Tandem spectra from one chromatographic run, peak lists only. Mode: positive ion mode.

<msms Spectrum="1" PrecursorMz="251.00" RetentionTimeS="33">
<productMz>68.0382 68.8812 72.0476 77.0795 89.9102 98.9843 112.0971 127.1653 140.0113 147.0851 158.9930 168.8879 168.9282 174.9921 193.0033 204.2600 216.0195</productMz>
<i>1 1 2 1 1 72 2 1 2 1 1 1 2 100 2 3 2</i>
</msms>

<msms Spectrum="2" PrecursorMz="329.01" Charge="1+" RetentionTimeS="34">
<productMz>98.9843 174.9921 176.9890 251.0001 252.0034 252.2150 252.8223 252.9970 273.8179 284.0776</productMz>
<i>14 34 17 56 7 1 1 100 7 1</i>
</msms>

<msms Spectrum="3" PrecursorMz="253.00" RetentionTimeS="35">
<productMz>55.9442 61.9242 69.8830 98.0445 98.9842 114.0902 174.9921 176.9891 193.8629 196.8869 204.2602 239.1059 243.8208 246.0863</productMz>
<i>2 3 2 3 100 3 61 58 3 3 4 2 3 3</i>
</msms>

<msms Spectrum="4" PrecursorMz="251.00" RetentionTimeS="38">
<productMz>59.0824 63.9018 64.0079 68.9106 98.9843 104.9286 109.0345 116.9949 135.0467 139.8457 140.0106 154.8254 170.1711 174.1090 174.9922 175.0927 193.0023 211.1540 216.0190 237.9847</productMz>
<i>1 2 1 1 79 1 1 2 2 1 2 1 2 1 100 1 2 2 3 1</i>
</msms>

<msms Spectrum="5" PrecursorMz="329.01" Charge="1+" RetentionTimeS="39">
<productMz>98.9842 174.9921 176.9890 204.2615 251.0000 252.0033 252.2220 252.8225 252.9969 253.1711 272.2881 273.0527 273.8177</productMz>
<i>14 32 15 1 51 6 1 1 100 1 1 1 2</i>
</msms>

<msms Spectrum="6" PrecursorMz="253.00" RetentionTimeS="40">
<productMz>63.8963 78.9025 98.9843 137.8405 142.9970 154.1898 169.1830 174.9922 175.9959 176.9892 204.2630 221.9134 231.0548 231.1448 231.2700</productMz>
<i>3 2 100 3 3 3 2 64 4 63 4 2 3 2 3</i>
</msms>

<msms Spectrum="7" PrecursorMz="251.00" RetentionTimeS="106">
<productMz>63.0474 72.9274 76.8750 84.8643 85.8848 98.8645 98.9843 99.9936 102.8724 116.9946 120.9919 159.8605 174.9921 193.0027 199.2536 204.2624 216.0184 219.9307</productMz>
<i>2 1 1 1 1 2 73 1 2 2 1 1 100 2 2 2 3 1</i>
</msms>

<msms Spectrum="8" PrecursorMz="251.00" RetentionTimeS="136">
<productMz>56.0184 59.8958 89.9892 95.9046 96.0561 98.9842 99.0275 104.0457 140.0108 164.2135 174.9119 174.9920 181.1300 204.2619 206.0839 211.8607 214.2680 216.0184 230.8130</productMz>
<i>2 2 2 1 1 85 1 2 2 1 1 100 1 2 2 2 2 2 1</i>
</msms>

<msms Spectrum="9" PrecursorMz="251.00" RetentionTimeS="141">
<productMz>67.0818 80.0058 98.9843 147.9834 149.1464 174.9921 175.0696 193.0031 200.8387 212.7858 216.0184 232.2941 238.8830</productMz>
<i>1 1 77 1 1 100 1 2 1 1 2 1 2</i>
</msms>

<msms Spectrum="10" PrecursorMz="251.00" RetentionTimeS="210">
<productMz>61.0712 76.0061 88.0612 98.1374 98.9843 107.9844 112.0860 128.9264 140.0103 164.8281 174.9921 175.0933 187.1343 193.0027 200.0748 204.2594 216.0191</productMz>
<i>1 1 1 1 71 1 1 2 2 1 100 2 2 2 1 2 2</i>
</msms>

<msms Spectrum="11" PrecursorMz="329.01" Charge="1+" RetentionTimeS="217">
<productMz>98.9843 174.9922 176.9892 251.0002 252.0035 252.9971 253.1722 264.1034 273.8180 283.1750 284.0775 294.0221</productMz>
<i>15 34 16 54 8 100 1 1 6 2 1 1</i>
</msms>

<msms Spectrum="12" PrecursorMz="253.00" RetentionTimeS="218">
<productMz>59.0594 68.8967 80.1064 98.9843 121.0436 135.0944 174.9922 175.9951 176.9892 204.2626 218.0173</productMz>
<i>2 3 2 100 2 3 67 7 63 5 3</i>
</msms>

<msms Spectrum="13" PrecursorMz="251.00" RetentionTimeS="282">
<productMz>72.9677 93.9587 96.0808 97.0159 98.9843 174.9922 193.0036 194.1028 196.9965 207.0428 207.8033 216.0183</productMz>
<i>2 1 1 2 70 100 2 1 1 2 2 3</i>
</msms>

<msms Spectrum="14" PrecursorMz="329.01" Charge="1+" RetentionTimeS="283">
<productMz>98.9843 133.0858 134.0893 174.9921 176.9890 251.0000 252.0034 252.1870 252.8205 252.9969 264.1029 273.8179 284.0794</productMz>
<i>15 1 1 35 17 59 8 1 1 100 1 8 1</i>
</msms>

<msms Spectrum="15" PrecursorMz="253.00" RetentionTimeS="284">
<productMz>57.9778 59.9928 61.0020 90.9013 97.0427 98.9843 99.0268 148.1550 155.0162 174.9922 175.9957 176.9891 196.0044 204.2627 210.1186</productMz>
<i>2 3 2 3 2 100 2 2 3 69 5 61 2 5 2</i>
</msms>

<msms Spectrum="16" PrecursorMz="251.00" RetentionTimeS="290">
<productMz>80.9892 91.0484 92.8960 98.9843 116.9946 154.0372 154.1139 174.9922 183.1575 204.2609 243.1675</productMz>
<i>1 1 1 71 3 1 1 100 1 2 2</i>
</msms>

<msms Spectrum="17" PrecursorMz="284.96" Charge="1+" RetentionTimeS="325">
<productMz>98.9836 124.9990 160.9753 186.9906 222.9668 223.1116 248.9825 263.9934 267.1105 273.8157</productMz>
<i>2 12 15 26 100 1 3 1 2 2</i>
</msms>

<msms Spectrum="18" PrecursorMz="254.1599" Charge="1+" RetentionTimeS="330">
<productMz>73.0063 85.0280 93.1054 98.1218 98.9836 101.0830 106.1247 110.9808 127.0383 127.8957 136.0416 136.0960 145.0486 145.8418 163.0589 174.9908 176.9879 180.0853 185.0670 188.0687 197.1157 204.2623 205.2191 225.1211 227.0832 236.0905 237.1308 252.2005</productMz>
<i>2 9 2 2 8 2 2 2 5 2 2 1 27 2 100 5 6 6 2 2 6 3 2 5 4 4 2 3</i>
</msms>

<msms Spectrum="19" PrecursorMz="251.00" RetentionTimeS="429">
<productMz>55.9923 62.9794 63.0530 78.9846 93.0394 98.9842 104.9762 113.9179 120.9761 140.0105 156.1944 174.9920 179.8526 184.9103 188.8854 206.1289 223.1253</productMz>
<i>2 2 2 2 2 85 1 2 1 2 2 100 2 2 2 2 2</i>
</msms>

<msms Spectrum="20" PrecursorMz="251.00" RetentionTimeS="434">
<productMz>70.0197 72.0995 85.0281 97.0608 98.8699 98.9843 114.8439 123.0776 123.9947 163.8449 167.9731 171.8773 174.9922 190.9758 193.0029 205.8357 216.0180</productMz>
<i>1 1 1 1 1 76 1 1 2 1 1 2 100 2 2 2 4</i>
</msms>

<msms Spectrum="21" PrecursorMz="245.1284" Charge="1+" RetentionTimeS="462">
<productMz>70.0653 120.0808 131.0493 172.1121 189.1387 200.1070 217.1333 217.2722 228.1019 245.1285</productMz>
<i>5 71 5 1 1 5 100 1 2 1</i>
</msms>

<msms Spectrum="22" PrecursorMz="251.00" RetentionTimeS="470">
<productMz>63.9275 63.9868 98.9842 104.8695 104.9706 126.0153 136.0335 165.9260 174.9921 193.0028 216.8435 218.1729 227.9102 244.8715 247.2231 247.9344</productMz>
<i>1 2 81 1 2 2 2 2 100 2 2 1 1 2 2 2</i>
</msms>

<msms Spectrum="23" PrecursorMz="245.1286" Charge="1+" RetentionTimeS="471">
<productMz>70.0652 120.0808 121.0841 131.0492 200.1071 217.1333 217.2726 218.1366 228.1016</productMz>
<i>4 66 6 3 4 100 1 12 2</i>
</msms>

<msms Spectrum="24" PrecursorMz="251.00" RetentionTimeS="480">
<productMz>67.0400 98.9843 101.8769 103.9910 158.0697 160.1581 174.9922 180.9841 186.8239 193.0029 198.1954 199.0159 201.9783 216.0190 246.1547 249.2059 249.2127</productMz>
<i>1 67 1 2 2 2 100 2 1 2 1 1 2 3 2 1 1</i>
</msms>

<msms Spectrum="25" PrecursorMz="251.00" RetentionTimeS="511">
<productMz>89.8774 98.9843 102.9007 107.9812 108.9268 111.0834 112.1051 113.9237 120.0816 125.8648 135.1455 156.1306 174.9922 178.1472 182.9027 193.0032 200.8480 205.7735 216.0180 218.2066 249.0879</productMz>
<i>2 76 2 1 2 2 2 2 2 2 2 2 100 1 2 2 1 1 3 2 2</i>
</msms>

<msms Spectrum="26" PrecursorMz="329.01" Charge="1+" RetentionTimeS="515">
<productMz>98.9842 174.9921 175.9953 176.9891 227.1179 250.9999 252.0031 252.9969 272.2870 272.7216 272.8766 272.9492 273.0519 273.8179 284.0782 310.1910 312.2063</productMz>
<i>15 31 1 14 1 51 6 100 1 1 1 1 2 2 1 5 1</i>
</msms>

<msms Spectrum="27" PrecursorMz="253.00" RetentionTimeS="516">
<productMz>58.0570 58.9998 98.9843 100.9908 104.0378 174.9921 175.9956 176.9890 227.2784</productMz>
<i>3 3 100 3 3 76 4 75 3</i>
</msms>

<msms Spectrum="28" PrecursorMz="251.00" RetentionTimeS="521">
<productMz>67.9168 85.0616 98.9843 99.0559 99.9331 101.8505 130.8994 140.0116 142.0973 145.0821 145.8249 152.1629 158.0609 167.8731 174.9922 184.8251 186.0467 193.0008 210.8114 216.0184 230.8367</productMz>
<i>1 2 81 1 1 1 2 2 2 1 1 1 2 1 100 1 1 1 1 2 1</i>
</msms>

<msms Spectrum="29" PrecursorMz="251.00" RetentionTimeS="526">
<productMz>55.9432 74.0388 83.9265 90.9809 96.8889 98.9843 106.9294 125.0621 125.8308 156.1407 163.1226 174.9921 191.8928 193.0026 209.9053 216.0181 227.2249</productMz>
<i>2 1 1 1 1 74 1 2 2 1 2 100 2 2 1 2 2</i>
</msms>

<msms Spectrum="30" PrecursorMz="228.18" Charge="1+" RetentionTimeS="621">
<productMz>86.0966 154.1591 171.1129 182.1538 199.1805 228.1787</productMz>
<i>6 5 4 100 46 16</i>
</msms>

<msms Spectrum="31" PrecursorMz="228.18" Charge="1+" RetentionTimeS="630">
<productMz>86.0965 154.1591 171.1128 182.1537 199.1804 228.1786</productMz>
<i>5 5 4 100 46 16</i>
</msms>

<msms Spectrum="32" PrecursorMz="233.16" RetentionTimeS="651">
<productMz>74.9524 77.0846 86.0966 96.8763 119.9168 120.0808 129.0261 175.1187 179.9830 188.1434 189.1468 214.2027 215.0498 226.1385</productMz>
<i>2 2 5 2 2 37 2 2 2 100 2 2 2 2</i>
</msms>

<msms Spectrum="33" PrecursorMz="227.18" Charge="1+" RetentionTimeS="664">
<productMz>86.0965 154.1591 165.0696 171.1130 181.1338 182.0965 182.1539 198.1681 199.1442 199.1805 200.1069 209.1537 210.1122</productMz>
<i>8 4 1 4 2 49 100 1 6 44 1 2 1</i>
</msms>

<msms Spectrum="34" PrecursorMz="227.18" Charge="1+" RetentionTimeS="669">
<productMz>86.0966 136.1122 154.1592 165.0701 171.1132 181.1340 182.0451 182.0966 182.1540 183.1578 199.1443 199.1805 200.1076 209.1538 210.1120</productMz>
<i>7 1 4 1 3 2 1 83 100 1 8 42 1 3 2</i>
</msms>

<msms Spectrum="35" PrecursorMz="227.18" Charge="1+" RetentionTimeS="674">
<productMz>86.0965 154.1589 165.0698 171.1128 181.1340 182.0613 182.0964 182.1539 182.2040 199.1441 199.1804 200.1071 209.1174 209.1535</productMz>
<i>7 2 3 3 1 1 100 70 1 6 27 2 1 2</i>
</msms>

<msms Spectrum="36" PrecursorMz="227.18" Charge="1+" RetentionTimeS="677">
<productMz>86.0602 86.0966 136.1120 153.1391 154.1592 165.0701 170.1175 171.1131 181.1337 182.0965 182.1540 183.1574 185.1075 199.1443 199.1806 209.1535 210.1126</productMz>
<i>1 8 1 1 4 2 1 3 2 79 100 2 1 8 42 3 2</i>
</msms>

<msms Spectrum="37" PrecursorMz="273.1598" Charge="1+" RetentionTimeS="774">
<productMz>144.0806 144.1559 174.0912 186.0912 213.1382 215.0467 231.1488 255.1489</productMz>
<i>97 1 1 17 3 3 100 13</i>
</msms>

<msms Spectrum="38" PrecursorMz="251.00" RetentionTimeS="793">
<productMz>63.0524 75.9386 81.9443 82.8788 83.0402 85.8924 98.9843 119.0667 134.1146 142.8662 173.8595 174.9921 197.8009 223.1116 244.7702</productMz>
<i>2 2 2 2 2 2 71 2 2 2 2 100 2 2 2</i>
</msms>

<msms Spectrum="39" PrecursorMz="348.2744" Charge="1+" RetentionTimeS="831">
<productMz>109.1008 133.1009 135.1165 137.0956 149.1319 155.1060 159.1162 173.1165 177.1266 213.1476 273.8167 277.2149 295.2253 313.2356 330.2621</productMz>
<i>4 1 2 1 5 30 4 34 6 100 4 12 58 10 3</i>
</msms>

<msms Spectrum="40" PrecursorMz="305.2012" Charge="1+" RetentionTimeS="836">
<productMz>103.0544 105.0700 106.0733 109.0761 110.0839 174.1277 201.1384 202.1418 213.1390 214.1466 273.8178 305.2010</productMz>
<i>3 40 3 4 8 1 100 11 2 7 4 2</i>
</msms>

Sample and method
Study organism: Bacteria
Mass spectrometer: LTQ Orbitrap
Preparation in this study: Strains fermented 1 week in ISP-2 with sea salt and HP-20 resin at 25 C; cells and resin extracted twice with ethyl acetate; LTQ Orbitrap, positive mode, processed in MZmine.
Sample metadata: method: LTQ Orbitrap positive mode; material: fermentation extract (cells and resin, ethyl acetate); strain: isolate KP128; medium: ISP-2 broth with sea salt
Title: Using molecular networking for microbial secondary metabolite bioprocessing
